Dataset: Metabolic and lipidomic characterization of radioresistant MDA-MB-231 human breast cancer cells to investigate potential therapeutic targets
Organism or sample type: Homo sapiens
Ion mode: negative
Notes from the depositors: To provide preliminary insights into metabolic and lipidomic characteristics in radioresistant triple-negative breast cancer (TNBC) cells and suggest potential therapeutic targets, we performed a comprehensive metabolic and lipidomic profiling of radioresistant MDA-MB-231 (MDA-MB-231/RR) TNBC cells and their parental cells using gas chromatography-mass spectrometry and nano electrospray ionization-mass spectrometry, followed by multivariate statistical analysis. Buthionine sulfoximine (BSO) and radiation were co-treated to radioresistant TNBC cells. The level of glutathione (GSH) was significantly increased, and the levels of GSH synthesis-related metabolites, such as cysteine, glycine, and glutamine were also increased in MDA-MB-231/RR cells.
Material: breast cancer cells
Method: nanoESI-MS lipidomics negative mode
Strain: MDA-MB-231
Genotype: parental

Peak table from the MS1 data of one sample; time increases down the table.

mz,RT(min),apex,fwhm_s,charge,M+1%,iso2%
835.6,0.85,4.9e3,6,-,-,-
587.9,0.85,4.2e3,6,-,-,-
557.2,0.85,3.8e3,10,-,-,-
861.6,0.85,3.3e3,2,1,56,-
552.1,0.85,3.1e3,9,-,-,-
864.7,0.85,2.8e3,5,-,-,-
889.6,0.85,2.6e3,1,-,-,-
837.5,0.85,2.2e3,7,-,-,-
610.0,0.85,4.8e3,8,-,-,-
758.2,0.85,4.4e3,6,-,-,-
609.4,0.85,4.1e3,2,-,-,-
818.7,0.85,2.9e3,2,-,-,-
591.1,0.85,2.6e3,9,-,-,-
747.2,0.85,2.6e3,2,-,-,-
624.0,0.85,2.3e3,5,-,-,-
721.6,0.85,2.2e3,5,-,-,-
550.7,0.85,2.2e3,2,-,-,-
1040.8,0.85,2.0e3,1,-,-,-
1015.5,0.85,1.8e3,2,-,-,-
511.1,0.85,4.7e3,10,1,41,-
550.3,0.85,3.7e3,10,-,-,-
834.5,0.85,3.0e3,3,-,-,-
1066.7,0.85,2.4e3,17,-,-,-
831.7,0.85,2.4e3,7,-,-,-
643.1,0.85,2.0e3,3,-,-,-
554.3,0.85,1.9e3,8,-,-,-
863.7,0.85,4.6e3,1,-,-,-
834.5,0.85,3.3e3,3,-,-,-
718.7,0.85,3.2e3,4,-,-,-
539.7,0.85,2.8e3,2,-,-,-
631.0,0.85,2.6e3,11,-,-,-
1040.5,0.85,2.4e3,6,-,-,-
722.6,0.85,2.2e3,6,-,-,-
778.5,0.85,1.9e3,4,1,63,-
789.4,0.86,4.0e3,5,-,-,-
809.1,0.86,3.2e3,11,-,-,-
592.5,0.86,2.9e3,2,-,-,-
792.5,0.86,2.6e3,8,-,-,-
846.3,0.86,2.4e3,3,-,-,-
577.2,0.86,2.2e3,8,-,-,-
1063.7,0.86,2.2e3,5,1,61,-
783.3,0.86,2.1e3,7,-,-,-
626.3,0.86,2.0e3,3,-,-,-
641.9,0.86,1.9e3,3,-,-,-
871.5,0.86,1.9e3,3,-,-,-
1014.6,0.86,1.8e3,6,-,-,-
887.6,0.86,5.0e3,4,-,-,-
883.6,0.86,2.5e3,5,-,-,-
1042.4,0.86,2.4e3,17,1,49,-
626.1,0.86,2.2e3,15,-,-,-
1039.3,0.86,1.9e3,8,-,-,-
1059.4,0.86,1.9e3,4,-,-,-
1038.6,0.86,1.8e3,5,-,-,-
722.6,0.86,2.2e3,9,-,-,-
844.5,0.86,2.2e3,7,-,-,-
630.0,0.86,1.9e3,2,-,-,-
1068.0,0.86,1.8e3,11,-,-,-
534.6,0.86,4.9e3,1,-,-,-
790.4,0.86,4.6e3,4,1,43,-
558.5,0.86,4.5e3,11,-,-,-
750.6,0.86,3.0e3,6,-,-,-
805.6,0.86,2.9e3,9,-,-,-
775.6,0.86,2.6e3,5,-,-,-
886.2,0.86,2.4e3,2,-,-,-
1042.0,0.86,2.1e3,26,-,-,-
748.7,0.87,4.2e3,4,-,-,-
808.0,0.87,4.2e3,3,-,-,-
580.5,0.87,3.2e3,1,-,-,-
640.1,0.87,2.9e3,10,-,-,-
836.5,0.87,2.9e3,4,-,-,-
804.5,0.87,2.7e3,7,-,-,-
577.4,0.87,2.7e3,4,-,-,-
635.0,0.87,2.7e3,3,-,-,-
569.2,0.87,2.4e3,9,-,-,-
579.2,0.87,2.3e3,3,-,-,-
1066.6,0.87,2.0e3,7,-,-,-
859.6,0.87,1.9e3,6,1,87,-
783.8,0.87,3.2e3,6,-,-,-
757.6,0.87,2.4e3,5,-,-,-
719.7,0.87,2.4e3,9,-,-,-
811.4,0.87,2.2e3,20,-,-,-
888.9,0.87,2.1e3,2,-,-,-
784.6,0.87,2.9e3,6,-,-,-
889.6,0.87,2.5e3,5,-,-,-
1038.6,0.87,1.9e3,8,-,-,-
483.2,0.87,1.9e3,5,-,-,-
611.1,0.87,5.1e3,21,-,-,-
746.5,0.87,2.5e3,14,-,-,-
1062.5,0.87,2.1e3,5,-,-,-
556.2,0.87,2.0e3,4,-,-,-
559.9,0.87,4.0e3,11,-,-,-
1039.4,0.87,2.5e3,4,-,-,-
1066.3,0.87,2.2e3,5,-,-,-
632.7,0.87,2.1e3,2,-,-,-
666.1,0.87,2.0e3,3,-,-,-
622.2,0.87,2.0e3,9,-,-,-
863.6,0.88,4.4e3,5,-,-,-
556.5,0.88,3.3e3,4,-,-,-
835.9,0.88,3.2e3,1,-,-,-
1040.6,0.88,2.8e3,9,-,-,-
